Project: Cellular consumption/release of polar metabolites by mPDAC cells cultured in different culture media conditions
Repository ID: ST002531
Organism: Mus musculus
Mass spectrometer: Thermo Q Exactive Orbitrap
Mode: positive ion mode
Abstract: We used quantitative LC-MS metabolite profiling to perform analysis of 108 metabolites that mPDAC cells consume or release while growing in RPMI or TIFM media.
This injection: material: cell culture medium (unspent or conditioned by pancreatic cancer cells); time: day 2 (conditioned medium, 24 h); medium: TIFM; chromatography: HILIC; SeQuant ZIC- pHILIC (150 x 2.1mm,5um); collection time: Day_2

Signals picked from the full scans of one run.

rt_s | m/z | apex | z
462 | 76.094 | 2.6e5 | -
462 | 455.422 | 2.5e5 | 1
462 | 162.051 | 2.2e5 | -
462 | 204.108 | 1.5e5 | -
462 | 122.100 | 1.5e5 | -
462 | 202.043 | 1.1e5 | -
462 | 600.850 | 7.3e4 | -
462 | 662.499 | 6.8e4 | -
462 | 405.201 | 6.6e4 | -
462 | 399.892 | 6.4e4 | -
462 | 384.586 | 6.3e4 | -
462 | 586.854 | 6.2e4 | -
462 | 188.464 | 6.2e4 | -
462 | 268.015 | 5.7e4 | -
462 | 193.095 | 5.6e4 | -
462 | 380.338 | 5.5e4 | -
462 | 208.109 | 5.4e4 | -
462 | 224.287 | 5.3e4 | -
464 | 118.098 | 2.9e5 | -
464 | 168.139 | 2.0e5 | -
464 | 250.115 | 2.0e5 | -
464 | 118.096 | 1.5e5 | -
464 | 315.159 | 1.3e5 | -
464 | 224.129 | 1.2e5 | -
464 | 360.199 | 1.2e5 | -
464 | 215.095 | 9.1e4 | -
464 | 392.289 | 8.1e4 | -
464 | 292.117 | 7.7e4 | -
464 | 114.092 | 6.5e4 | -
464 | 235.081 | 6.0e4 | -
464 | 149.338 | 5.3e4 | -
464 | 201.113 | 4.5e4 | -
465 | 118.090 | 7.9e5 | 1
465 | 166.073 | 1.6e5 | -
465 | 411.286 | 1.0e5 | -
465 | 198.113 | 9.7e4 | -
465 | 196.081 | 8.1e4 | -
465 | 335.051 | 7.6e4 | -
465 | 246.171 | 6.4e4 | -
466 | 288.204 | 6.1e4 | -
466 | 169.098 | 4.9e4 | -
466 | 133.062 | 4.8e4 | -
466 | 193.159 | 4.4e4 | -
466 | 234.134 | 4.4e4 | -
467 | 175.023 | 3.2e5 | -
467 | 300.244 | 1.5e5 | -
467 | 153.041 | 1.3e5 | -
467 | 197.005 | 1.2e5 | -
467 | 220.134 | 9.0e4 | -
467 | 100.076 | 6.5e4 | -
467 | 238.032 | 6.0e4 | -
467 | 143.118 | 4.9e4 | -
468 | 216.050 | 1.2e5 | -
468 | 134.091 | 5.7e4 | -
468 | 140.119 | 5.2e4 | -
470 | 70.065 | 4.5e5 | -
470 | 152.102 | 3.4e5 | -
470 | 127.051 | 9.5e4 | -
471 | 128.954 | 4.2e5 | -
471 | 132.068 | 1.9e5 | -
471 | 175.072 | 1.1e5 | -
471 | 159.511 | 1.1e5 | -
471 | 218.987 | 7.7e4 | -
472 | 152.057 | 4.5e5 | -
472 | 216.099 | 2.4e5 | -
472 | 250.989 | 5.8e4 | -
472 | 200.129 | 5.0e4 | -
473 | 257.125 | 2.3e5 | -
473 | 400.888 | 2.2e5 | -
473 | 226.149 | 2.1e5 | -
473 | 136.097 | 1.0e5 | -
473 | 170.129 | 8.8e4 | -
474 | 522.874 | 9.3e4 | -
476 | 284.100 | 8.2e5 | -
476 | 194.049 | 4.1e5 | -
476 | 102.128 | 9.3e4 | -
476 | 210.113 | 9.0e4 | -
477 | 172.117 | 6.5e5 | -
477 | 432.239 | 6.1e5 | 1
477 | 121.080 | 6.0e5 | -
477 | 182.112 | 4.9e5 | -
477 | 116.105 | 4.6e5 | -
477 | 99.056 | 4.3e5 | -
477 | 306.082 | 3.4e5 | -
477 | 274.275 | 3.1e5 | -
477 | 142.134 | 3.0e5 | -
477 | 134.082 | 2.1e5 | -
477 | 139.018 | 2.1e5 | -
477 | 336.327 | 2.0e5 | -
477 | 154.045 | 1.9e5 | -
477 | 238.181 | 1.8e5 | -
477 | 229.200 | 1.5e5 | -
477 | 271.362 | 1.3e5 | -
477 | 246.243 | 1.2e5 | -
477 | 167.073 | 1.2e5 | -
477 | 128.709 | 1.1e5 | -
478 | 212.140 | 5.1e5 | -
478 | 158.101 | 4.6e5 | -
478 | 203.184 | 3.4e5 | -
478 | 415.213 | 2.6e5 | -
